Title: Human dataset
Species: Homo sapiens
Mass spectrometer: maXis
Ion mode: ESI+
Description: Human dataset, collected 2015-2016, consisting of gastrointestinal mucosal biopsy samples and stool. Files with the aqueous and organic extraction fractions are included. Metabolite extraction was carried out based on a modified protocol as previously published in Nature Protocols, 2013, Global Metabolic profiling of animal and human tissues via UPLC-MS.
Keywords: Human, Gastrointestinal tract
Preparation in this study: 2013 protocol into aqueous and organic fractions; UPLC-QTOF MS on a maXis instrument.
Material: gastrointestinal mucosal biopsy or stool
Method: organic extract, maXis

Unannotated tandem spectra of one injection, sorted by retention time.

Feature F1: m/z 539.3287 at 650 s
- 125.004 : 12%
- 165.080 : 9%
- 184.073 : 32%
- 196.074 : 9%
- 205.054 : 9%
- 211.001 : 10%
- 231.127 : 10%
- 252.111 : 9%
- 265.020 : 9%
- 280.138 : 11%
- 282.285 : 9%
- 287.997 : 9%
- 293.143 : 9%
- 337.207 : 9%
- 378.744 : 10%
- 389.270 : 9%
- 514.786 : 9%
- 539.326 : 100%

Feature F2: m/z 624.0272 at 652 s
- 289.940 : 1%
- 331.948 : 2%
- 351.955 : 1%
- 393.966 : 3%
- 413.971 : 2%
- 415.967 : 2%
- 455.983 : 3%
- 475.987 : 3%
- 477.984 : 6%
- 540.000 : 11%
- 541.002 : 1%
- 558.009 : 4%
- 622.023 : 100%
- 624.028 : 2%

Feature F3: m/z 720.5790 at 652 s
- 123.116 : 3%
- 184.071 : 100%
- 185.076 : 6%
- 264.266 : 3%
- 265.244 : 3%
- 282.274 : 12%
- 300.287 : 10%
- 309.293 : 3%
- 318.297 : 4%
- 319.303 : 3%
- 520.499 : 7%
- 538.513 : 21%
- 539.517 : 10%
- 542.477 : 5%
- 556.522 : 6%
- 577.508 : 8%
- 666.479 : 3%
- 720.581 : 3%

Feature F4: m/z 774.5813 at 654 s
- 123.115 : 4%
- 125.000 : 3%
- 161.131 : 3%
- 184.071 : 100%
- 185.074 : 11%
- 186.072 : 3%
- 262.254 : 5%
- 317.239 : 3%
- 339.286 : 8%
- 340.290 : 3%
- 361.269 : 5%
- 535.430 : 4%
- 599.491 : 4%
- 601.508 : 12%
- 603.530 : 3%
- 606.537 : 3%
- 631.559 : 11%
- 632.562 : 6%

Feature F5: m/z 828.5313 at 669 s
- 124.998 : 4%
- 146.981 : 11%
- 184.072 : 100%
- 185.076 : 4%
- 186.079 : 3%
- 222.089 : 4%
- 259.031 : 4%
- 267.267 : 3%
- 303.981 : 4%
- 305.978 : 9%
- 501.387 : 3%
- 572.326 : 4%
- 613.347 : 3%
- 624.370 : 4%
- 645.431 : 3%
- 683.447 : 11%
- 685.460 : 5%
- 826.550 : 4%

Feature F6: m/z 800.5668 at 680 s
- 146.981 : 7%
- 184.070 : 100%
- 185.072 : 11%
- 186.068 : 7%
- 252.266 : 7%
- 264.266 : 40%
- 265.265 : 19%
- 272.254 : 6%
- 282.272 : 7%
- 506.485 : 6%
- 518.485 : 11%
- 519.487 : 15%
- 520.492 : 8%
- 536.494 : 8%
- 537.502 : 16%
- 538.505 : 6%
- 699.553 : 9%
- 800.564 : 7%

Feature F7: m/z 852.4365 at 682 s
- 184.008 : 7%
- 184.072 : 100%
- 185.077 : 12%
- 204.082 : 13%
- 230.050 : 7%
- 305.972 : 7%
- 354.192 : 8%
- 358.208 : 7%
- 411.215 : 9%
- 414.214 : 25%
- 416.205 : 6%
- 518.255 : 7%
- 592.413 : 11%
- 610.433 : 12%
- 611.435 : 8%
- 772.481 : 29%
- 773.476 : 14%
- 774.473 : 12%

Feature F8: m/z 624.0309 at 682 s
- 289.941 : 1%
- 331.951 : 3%
- 333.947 : 1%
- 351.957 : 2%
- 353.952 : 1%
- 393.968 : 4%
- 413.974 : 2%
- 415.969 : 2%
- 455.983 : 4%
- 457.984 : 1%
- 475.989 : 4%
- 477.985 : 6%
- 540.002 : 13%
- 541.003 : 2%
- 558.011 : 5%
- 559.018 : 1%
- 622.026 : 100%
- 624.031 : 3%

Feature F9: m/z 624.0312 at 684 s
- 269.934 : 1%
- 289.941 : 1%
- 290.924 : 1%
- 331.952 : 2%
- 351.957 : 1%
- 393.967 : 3%
- 413.973 : 2%
- 415.971 : 2%
- 455.984 : 3%
- 475.990 : 3%
- 477.987 : 5%
- 540.003 : 14%
- 541.007 : 2%
- 558.015 : 3%
- 622.027 : 100%
- 624.031 : 2%

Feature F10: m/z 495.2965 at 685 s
- 132.996 : 7%
- 184.071 : 16%
- 207.206 : 6%
- 213.944 : 9%
- 215.275 : 7%
- 221.088 : 6%
- 222.898 : 6%
- 278.945 : 6%
- 287.138 : 8%
- 293.975 : 6%
- 303.672 : 7%
- 346.783 : 6%
- 363.183 : 7%
- 371.215 : 8%
- 414.704 : 7%
- 433.861 : 8%
- 456.069 : 7%
- 495.296 : 100%

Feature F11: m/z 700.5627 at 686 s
- 184.071 : 10%
- 252.265 : 9%
- 256.260 : 2%
- 264.265 : 100%
- 265.267 : 17%
- 266.272 : 3%
- 282.274 : 13%
- 283.279 : 2%
- 490.489 : 1%
- 491.495 : 2%
- 502.492 : 6%
- 503.495 : 3%
- 504.504 : 3%
- 505.511 : 2%
- 520.503 : 14%
- 521.504 : 5%
- 682.551 : 6%
- 683.554 : 2%

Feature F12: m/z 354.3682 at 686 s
- 102.090 : 12%
- 123.076 : 7%
- 125.000 : 16%
- 135.126 : 6%
- 148.083 : 7%
- 150.975 : 7%
- 158.152 : 7%
- 166.062 : 11%
- 172.071 : 7%
- 184.070 : 40%
- 185.070 : 11%
- 230.136 : 13%
- 264.260 : 15%
- 284.291 : 26%
- 290.874 : 7%
- 304.893 : 7%
- 340.348 : 10%
- 354.368 : 100%
